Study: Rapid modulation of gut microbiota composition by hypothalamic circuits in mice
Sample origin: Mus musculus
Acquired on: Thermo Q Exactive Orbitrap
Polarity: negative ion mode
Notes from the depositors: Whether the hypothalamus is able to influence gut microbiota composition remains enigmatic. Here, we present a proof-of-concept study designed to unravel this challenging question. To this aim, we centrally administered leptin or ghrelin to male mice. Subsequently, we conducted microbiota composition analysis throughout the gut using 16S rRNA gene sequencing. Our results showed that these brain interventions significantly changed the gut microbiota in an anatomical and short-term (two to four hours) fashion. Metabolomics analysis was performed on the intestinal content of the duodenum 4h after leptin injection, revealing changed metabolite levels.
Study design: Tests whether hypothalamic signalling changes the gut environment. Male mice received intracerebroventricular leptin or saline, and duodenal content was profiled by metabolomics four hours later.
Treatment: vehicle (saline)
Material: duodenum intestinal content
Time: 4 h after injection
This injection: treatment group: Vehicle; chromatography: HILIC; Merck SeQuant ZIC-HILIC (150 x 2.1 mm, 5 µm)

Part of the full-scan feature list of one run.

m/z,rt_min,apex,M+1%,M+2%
128.0409,2.76,1.8e5,-,-
174.0417,2.76,1.6e5,-,-
414.1997,2.76,1.3e5,-,-
312.0313,2.76,8.2e4,-,-
362.1641,2.76,7.4e4,-,-
110.0009,2.76,5.6e4,-,-
91.0152,2.76,5.0e4,-,-
125.0257,2.76,4.2e4,-,-
128.0747,2.76,4.2e4,-,-
151.9999,2.76,4.1e4,-,-
134.0504,2.81,5.2e5,-,-
257.0779,2.81,4.7e5,-,-
164.0131,2.81,4.4e5,-,-
75.0089,2.81,4.3e5,-,-
187.0256,2.81,3.5e5,-,-
191.0318,2.81,2.0e5,-,-
138.0571,2.81,1.9e5,-,-
130.0407,2.81,1.9e5,-,-
166.0101,2.81,1.6e5,-,-
244.0286,2.81,1.3e5,-,-
507.2231,2.81,1.3e5,-,-
129.0335,2.81,1.3e5,-,-
243.9680,2.81,6.3e4,-,-
122.0009,2.81,6.2e4,-,-
327.2333,2.81,3.2e4,-,-
215.1040,2.86,5.7e5,-,-
261.0071,2.86,4.8e5,10,-
182.9827,2.86,3.8e5,-,-
699.4990,2.86,2.4e5,48,-
233.0128,2.86,2.1e5,-,-
175.0257,2.86,1.9e5,-,-
287.0077,2.86,1.4e5,-,-
195.0702,2.86,1.2e5,-,-
181.0726,2.86,1.1e5,-,-
164.8371,2.86,5.5e4,-,-
194.9893,2.86,3.8e4,-,-
228.9022,2.86,3.2e4,-,-
68.9958,2.92,9.5e5,-,-
344.0398,2.92,8.4e5,-,-
232.0652,2.92,3.8e5,-,-
321.0948,2.92,3.1e5,-,-
173.0464,2.92,2.1e5,-,-
328.1878,2.92,1.8e5,27,-
509.2752,2.92,1.6e5,-,-
160.8430,2.92,1.3e5,-,-
427.1075,2.92,1.2e5,-,-
401.1817,2.92,9.6e4,-,-
348.0471,2.92,8.9e4,-,-
336.1486,2.92,8.4e4,-,-
162.8402,2.92,8.4e4,-,-
201.0888,2.92,5.1e4,-,-
153.0316,2.92,4.9e4,-,-
109.0419,2.92,4.9e4,-,-
85.0048,2.92,4.8e4,-,-
90.9932,2.92,4.7e4,-,-
375.2755,2.92,4.5e4,-,-
135.0212,2.92,4.1e4,-,-
101.0254,2.92,4.0e4,-,-
129.0206,2.97,5.5e5,-,-
183.0069,2.97,5.2e5,-,-
146.0470,2.97,2.8e5,-,-
251.0595,2.97,1.4e5,-,-
256.9938,2.97,1.0e5,-,-
155.0473,2.97,9.3e4,-,-
122.0260,2.97,5.1e4,-,-
136.0527,2.97,5.0e4,-,-
91.0169,2.97,3.4e4,-,-
154.0269,2.97,2.4e4,-,-
193.0360,3.03,9.3e5,-,-
719.3236,3.03,5.3e5,-,-
147.0310,3.03,4.5e5,-,-
267.0750,3.03,3.5e5,-,-
705.3441,3.03,3.4e5,-,-
294.0941,3.03,3.1e5,-,-
182.9980,3.03,2.8e5,-,-
229.0058,3.03,1.8e5,-,-
320.0391,3.03,1.8e5,-,-
744.3759,3.03,1.1e5,-,-
110.9593,3.03,9.7e4,-,-
145.0631,3.03,9.3e4,-,-
229.0097,3.03,7.9e4,-,-
278.1065,3.03,7.3e4,-,-
331.0130,3.03,6.5e4,-,-
400.2789,3.03,3.7e4,-,-
318.0290,3.08,5.5e5,-,-
343.0819,3.08,3.6e5,-,-
333.9582,3.08,3.2e5,-,-
387.1663,3.08,1.0e5,-,-
479.1923,3.08,8.1e4,-,-
172.0626,3.08,6.6e4,-,-
755.5280,3.08,5.3e4,-,-
171.0786,3.08,3.4e4,-,-
153.0205,3.13,4.1e5,-,-
359.0112,3.13,1.4e5,-,-
303.0831,3.19,1.2e5,-,-
221.0126,3.24,3.1e5,-,-
318.9320,3.24,2.1e5,-,-
219.9925,3.24,1.2e5,-,-
80.9654,3.24,1.2e5,-,-
200.0571,3.24,1.1e5,-,-
303.0027,3.24,1.0e5,-,-
136.9925,3.29,7.4e5,-,-
286.9993,3.29,6.5e5,-,-
79.9577,3.29,4.8e5,-,-
111.9764,3.29,4.7e5,-,-
91.9906,3.29,3.9e5,-,-
223.0650,3.29,2.5e5,-,-
133.9930,3.29,2.5e5,-,-
245.9843,3.29,2.2e5,-,-
512.1960,3.29,2.2e5,-,-
130.9312,3.29,2.0e5,-,-
393.0655,3.29,2.0e5,-,-
237.0077,3.29,1.5e5,-,-
134.8959,3.29,1.4e5,-,-
166.0156,3.29,1.1e5,-,-
174.0239,3.29,6.5e4,-,-
194.0465,3.35,9.3e5,-,-
224.8038,3.35,8.6e5,-,-
513.3034,3.35,8.1e5,-,-
189.0412,3.35,7.7e5,-,-
226.8018,3.35,6.9e5,-,-
261.0071,3.35,6.5e5,-,-
527.2665,3.35,3.8e5,-,-
128.3212,3.35,3.1e5,-,-
545.2766,3.35,3.0e5,-,-
296.9814,3.35,2.8e5,-,-
167.0358,3.35,2.6e5,-,-
228.7989,3.35,2.2e5,-,-
511.9634,3.35,1.7e5,-,-
79.9561,3.35,1.6e5,-,-
94.0054,3.35,1.3e5,-,-
216.9815,3.40,4.6e5,-,-
199.0730,3.40,2.6e5,-,-
155.8753,3.40,1.7e5,-,-
508.3286,3.40,5.6e4,-,-
275.0228,3.46,2.7e5,-,-
247.0030,3.46,1.5e5,-,-
687.3557,3.51,7.2e5,40,-
467.1923,3.51,4.4e5,-,-
144.0677,3.51,2.9e5,-,-
251.0521,3.51,2.3e5,-,-
365.0703,3.51,2.3e5,23,-
531.2983,3.51,1.8e5,-,-
510.2878,3.51,1.7e5,-,-
214.0186,3.51,1.4e5,-,-
238.0216,3.51,1.3e5,-,-
170.0470,3.51,1.2e5,-,-
196.0082,3.51,9.6e4,-,-
723.4986,3.51,7.0e4,-,-
147.0675,3.51,4.9e4,-,-
142.9997,3.51,4.7e4,-,-
140.0365,3.51,4.6e4,-,-
88.0045,3.51,4.1e4,-,-
159.0674,3.51,3.9e4,-,-
121.0308,3.51,3.5e4,-,-
69.0094,3.51,3.4e4,-,-
381.1015,3.57,6.6e5,18,-
209.0422,3.57,5.6e5,-,-
226.9968,3.57,4.5e5,-,-
239.0775,3.57,3.6e5,-,-
131.0361,3.57,2.5e5,-,-
218.9974,3.57,2.2e5,-,-
293.1241,3.57,2.1e5,-,-
229.0049,3.57,1.9e5,-,-
203.0568,3.57,1.8e5,-,-
116.0366,3.57,1.8e5,-,-
415.2258,3.57,1.3e5,-,-
695.4683,3.57,1.2e5,46,-
113.0257,3.57,1.2e5,-,-
183.0053,3.57,1.1e5,-,-
645.3445,3.57,1.1e5,-,-
160.8430,3.57,9.8e4,-,-
218.0132,3.57,8.8e4,-,-
349.0027,3.57,8.4e4,-,-
101.0255,3.57,8.1e4,-,-
241.0125,3.57,7.8e4,-,-
393.1951,3.57,7.5e4,-,-
391.2258,3.57,7.3e4,-,-
203.0027,3.57,7.1e4,-,-
73.9707,3.57,6.9e4,-,-
188.9504,3.57,6.4e4,-,-
167.0394,3.57,6.1e4,-,-
225.0883,3.57,6.0e4,-,-
138.0209,3.57,5.9e4,-,-
115.0221,3.57,5.8e4,-,-
109.0419,3.57,4.8e4,-,-
186.0465,3.57,4.4e4,-,-
700.5029,3.57,4.0e4,-,-
228.9022,3.57,3.9e4,-,-
125.0005,3.57,3.7e4,-,-
136.9754,3.57,3.6e4,-,-
163.0415,3.57,3.0e4,-,-
138.0571,3.57,2.9e4,-,-
351.0692,3.62,2.6e5,-,-
187.0428,3.62,2.1e5,-,-
247.0630,3.62,1.5e5,-,-
161.0273,3.62,5.8e4,-,-
221.0671,3.62,4.8e4,-,-
158.9921,3.62,3.9e4,-,-
194.9895,3.62,3.8e4,-,-
85.0297,3.62,3.6e4,-,-
246.0669,3.62,3.6e4,-,-
166.0518,3.62,3.4e4,-,-
111.0101,3.62,3.3e4,-,-
136.0528,3.62,3.1e4,-,-
194.1042,3.62,2.6e4,-,-
203.9977,3.67,1.1e5,-,-
330.0241,3.67,1.0e5,-,-
148.0250,3.67,7.7e4,-,-
690.3189,3.67,7.5e4,-,-
192.0347,3.67,6.6e4,-,-
114.0209,3.67,5.5e4,-,-
174.0782,3.67,5.0e4,-,-
174.0418,3.67,4.8e4,-,-
215.0206,3.67,4.0e4,-,-
137.0369,3.67,3.6e4,-,-
151.9998,3.67,3.0e4,-,-
232.0652,3.73,7.5e5,12,-
131.0474,3.73,7.0e5,-,-
134.8663,3.73,6.8e5,-,-
136.8643,3.73,3.1e5,-,-
194.0426,3.73,3.0e5,-,-
265.0674,3.73,2.7e5,-,-
217.0834,3.73,2.0e5,-,-
150.0363,3.73,1.7e5,-,-
88.0411,3.73,1.6e5,-,-
248.0778,3.73,1.4e5,-,-
167.0030,3.73,9.5e4,-,-
699.4989,3.73,8.1e4,-,-
138.8613,3.73,5.9e4,-,-
302.1359,3.73,5.5e4,-,-
205.0358,3.73,5.4e4,-,-
307.0854,3.73,5.0e4,-,-
255.0507,3.73,4.9e4,-,-
221.0306,3.73,4.4e4,-,-
498.3048,3.78,8.8e5,-,-
212.0418,3.78,6.2e5,6,-
142.0518,3.78,4.9e5,17,-
280.0784,3.78,2.1e5,-,-
304.0972,3.78,1.7e5,-,-
367.0931,3.78,1.4e5,-,-
240.9991,3.78,5.0e4,-,-
185.0097,3.78,4.7e4,-,-
780.4261,3.78,3.4e4,-,-
249.0363,3.84,3.8e5,-,-
193.0361,3.84,3.4e5,-,-
210.0261,3.84,3.1e5,-,-
245.9841,3.84,2.5e5,-,-
145.0154,3.84,2.0e5,-,-
268.0306,3.84,1.2e5,-,-
187.8616,3.84,1.2e5,-,-
89.0279,3.84,9.8e4,-,-
63.9925,3.84,9.2e4,-,-
107.9950,3.84,8.4e4,-,-
444.2090,3.84,7.9e4,-,-
189.8587,3.84,5.9e4,-,-
159.8878,3.84,5.1e4,-,-
204.9819,3.84,4.5e4,-,-
286.0412,3.84,4.3e4,-,-
135.0211,3.84,4.1e4,-,-
226.0576,3.84,3.3e4,-,-
156.0062,3.84,3.3e4,-,-
122.0261,3.84,2.6e4,-,-
163.0162,3.84,2.4e4,-,-
158.0469,3.84,2.2e4,-,-
133.9964,3.84,2.0e4,-,-
147.0310,3.89,8.7e5,8,-
186.0416,3.89,3.8e5,-,-
333.0285,3.89,2.1e5,-,-
198.0417,3.89,1.6e5,-,-
671.4655,3.89,1.2e5,52,-
283.0822,3.89,1.2e5,-,-
231.0449,3.89,1.0e5,-,-
236.0051,3.89,9.7e4,-,-
165.0315,3.89,5.2e4,-,-
62.9853,3.89,5.1e4,-,-
139.0161,3.89,2.8e4,-,-
477.1041,3.94,2.8e5,-,-
291.0178,3.94,1.7e5,-,-
91.0280,3.94,1.4e5,-,-
529.2835,3.94,6.9e4,-,-
183.0559,3.94,5.8e4,-,-
393.0649,3.94,5.1e4,-,-
181.9960,3.94,4.7e4,-,-
401.2916,3.94,3.9e4,-,-
68.9958,4.00,8.7e5,-,-
515.2872,4.00,9.6e4,-,-
546.2563,4.00,7.6e4,-,-
543.2784,4.00,7.4e4,-,-
185.0573,4.00,5.3e4,-,-
110.0009,4.05,5.2e4,-,-
91.0148,4.05,4.9e4,-,-
397.0965,4.11,3.5e5,19,-
497.9955,4.11,7.4e4,-,-
228.9025,4.11,3.6e4,-,-
85.0047,4.11,3.1e4,-,-
499.3088,4.16,5.2e5,-,-
176.0573,4.16,4.8e5,-,-
499.3226,4.16,2.5e5,-,-
498.3494,4.16,1.5e5,-,-
498.5879,4.16,7.5e4,-,-
327.2332,4.16,3.3e4,-,-
258.9915,4.21,7.9e5,-,-
194.9975,4.21,7.6e5,-,-
124.5756,4.21,3.8e5,-,-
124.8263,4.21,1.1e5,-,-
297.1190,4.21,1.1e5,-,-
91.0292,4.21,1.1e5,-,-
183.0005,4.21,9.5e4,-,-
209.0672,4.21,8.3e4,-,-
179.0358,4.21,7.6e4,-,-
245.1141,4.21,6.4e4,-,-
277.5073,4.21,5.5e4,-,-
70.9484,4.21,2.9e4,-,-
239.0775,4.27,3.8e5,-,-
494.3126,4.27,1.3e5,-,-
218.9974,4.27,1.0e5,-,-
259.0931,4.27,9.7e4,-,-
183.0053,4.27,8.8e4,-,-
329.0306,4.27,7.7e4,-,-
173.0574,4.27,7.3e4,-,-
89.0278,4.27,5.8e4,-,-
498.3197,4.32,5.3e5,-,-
217.0834,4.32,4.1e5,-,-
716.3824,4.32,1.9e5,-,-
253.0597,4.32,6.3e4,-,-
512.2841,4.38,6.2e5,-,-
329.1031,4.38,1.6e5,-,-
91.9904,4.38,1.4e5,-,-
280.0785,4.38,6.9e4,-,-
512.2996,4.43,3.8e5,-,-
218.0672,4.43,1.3e5,-,-
137.0368,4.43,1.2e5,-,-
115.0413,4.43,4.1e4,-,-
484.2735,4.49,4.3e5,26,-
128.0704,4.49,2.2e5,-,-
163.0081,4.54,3.0e5,-,-
527.2672,4.54,1.4e5,-,-
79.9566,4.54,5.6e4,-,-
482.2570,4.54,3.4e4,-,-
554.3162,4.60,8.3e5,27,-
279.9953,4.60,7.6e5,-,-
181.0376,4.60,5.4e5,-,-
528.2623,4.60,2.5e5,-,-
136.0295,4.60,2.3e5,-,-
220.9765,4.60,1.0e5,-,-
251.0594,4.60,6.7e4,-,-
142.9994,4.60,3.6e4,-,-
773.5366,4.65,5.6e5,41,-
563.1775,4.65,3.4e5,36,-
226.0360,4.65,1.5e5,-,-
195.0305,4.65,1.5e5,-,-
191.0026,4.65,1.3e5,-,-
771.5208,4.65,1.2e5,-,-
288.1198,4.65,1.2e5,-,-
337.0387,4.65,1.0e5,-,-
769.5050,4.65,9.4e4,-,-
181.0187,4.65,8.7e4,-,-
92.9755,4.65,7.0e4,-,-
131.0726,4.65,6.9e4,-,-
324.0968,4.65,6.5e4,-,-
110.0008,4.65,5.9e4,-,-
143.0361,4.65,5.6e4,-,-
125.0369,4.65,3.7e4,-,-
91.0211,4.65,3.3e4,-,-
90.9892,4.65,2.9e4,-,-
745.5032,4.70,8.0e5,43,-
132.8690,4.70,7.5e5,-,-
131.0362,4.70,6.9e5,-,-
80.9752,4.70,6.3e5,-,-
239.0774,4.70,5.9e5,9,-
180.9822,4.70,5.0e5,-,-
132.0314,4.70,3.1e5,-,-
182.9980,4.70,2.7e5,-,-
113.0257,4.70,2.4e5,-,-
775.5509,4.70,2.2e5,57,-
229.0063,4.70,1.9e5,-,-
263.0381,4.70,1.9e5,-,-
178.9781,4.70,1.9e5,-,-
276.9886,4.70,1.7e5,-,-
278.9856,4.70,1.4e5,-,-
499.2730,4.70,1.2e5,-,-
183.0051,4.70,1.1e5,-,-
204.0885,4.70,8.7e4,-,-
296.0807,4.70,6.2e4,-,-
220.9629,4.70,6.1e4,-,-
761.5366,4.70,6.0e4,-,-
122.0009,4.70,5.9e4,-,-
140.0114,4.70,5.9e4,-,-
114.0208,4.70,5.3e4,-,-
188.9504,4.70,4.8e4,-,-
193.0363,4.70,4.7e4,-,-
229.0130,4.70,4.5e4,-,-
229.0876,4.70,4.4e4,-,-
85.0047,4.70,3.9e4,-,-
127.9405,4.70,3.5e4,-,-
175.0619,4.70,3.4e4,-,-
327.2331,4.70,3.1e4,-,-
666.1637,4.70,3.0e4,-,-
186.0781,4.70,2.8e4,-,-
